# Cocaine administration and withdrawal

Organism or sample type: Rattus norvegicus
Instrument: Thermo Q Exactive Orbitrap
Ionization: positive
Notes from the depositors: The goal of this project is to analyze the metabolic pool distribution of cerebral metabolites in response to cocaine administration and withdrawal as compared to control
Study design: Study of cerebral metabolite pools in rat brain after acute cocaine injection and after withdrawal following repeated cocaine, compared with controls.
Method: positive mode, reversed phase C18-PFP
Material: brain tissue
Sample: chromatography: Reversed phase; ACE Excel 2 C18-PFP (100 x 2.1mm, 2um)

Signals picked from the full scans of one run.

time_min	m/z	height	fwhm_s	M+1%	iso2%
3.60	438.3	4.0e4	3	-	-
3.60	737.3	3.1e4	2	49	-
3.61	853.0	1.0e5	3	-	-
3.61	853.7	6.7e4	3	-	-
3.61	162.0	6.2e4	18	-	-
3.61	905.7	6.0e4	3	49	-
3.61	377.2	5.8e4	2	-	-
3.61	518.4	3.7e4	6	-	-
3.61	928.7	3.5e4	2	-	-
3.62	690.8	7.0e4	3	-	-
3.62	913.6	5.7e4	3	-	-
3.62	832.1	5.3e4	2	-	-
3.62	922.2	4.5e4	4	30	-
3.62	689.2	3.5e4	3	-	-
3.62	693.4	3.0e4	2	-	-
3.62	828.5	1.1e5	2	-	-
3.62	745.6	6.1e4	3	-	-
3.62	823.9	5.1e4	3	-	-
3.62	951.8	4.9e4	3	-	-
3.63	813.2	7.6e4	2	35	-
3.63	273.2	4.0e4	6	-	-
3.63	973.5	3.7e4	3	-	-
3.64	891.7	7.8e4	4	-	-
3.64	861.5	6.6e4	3	-	-
3.64	212.2	4.8e4	5	-	-
3.64	951.6	4.0e4	5	-	-
3.64	235.2	4.0e4	3	-	-
3.64	268.0	3.4e4	6	-	-
3.64	394.4	6.0e4	3	-	-
3.64	956.1	3.9e4	2	-	-
3.65	345.3	4.1e4	3	-	-
3.65	89.2	3.5e4	93	-	-
3.65	978.1	3.3e4	2	-	-
3.66	352.3	1.1e5	2	26	10
3.66	392.9	1.0e5	2	-	-
3.66	784.4	4.6e4	2	-	-
3.66	952.9	4.2e4	5	-	-
3.66	384.3	3.7e4	2	-	-
3.66	704.2	3.7e4	4	-	-
3.66	460.3	3.7e4	5	-	-
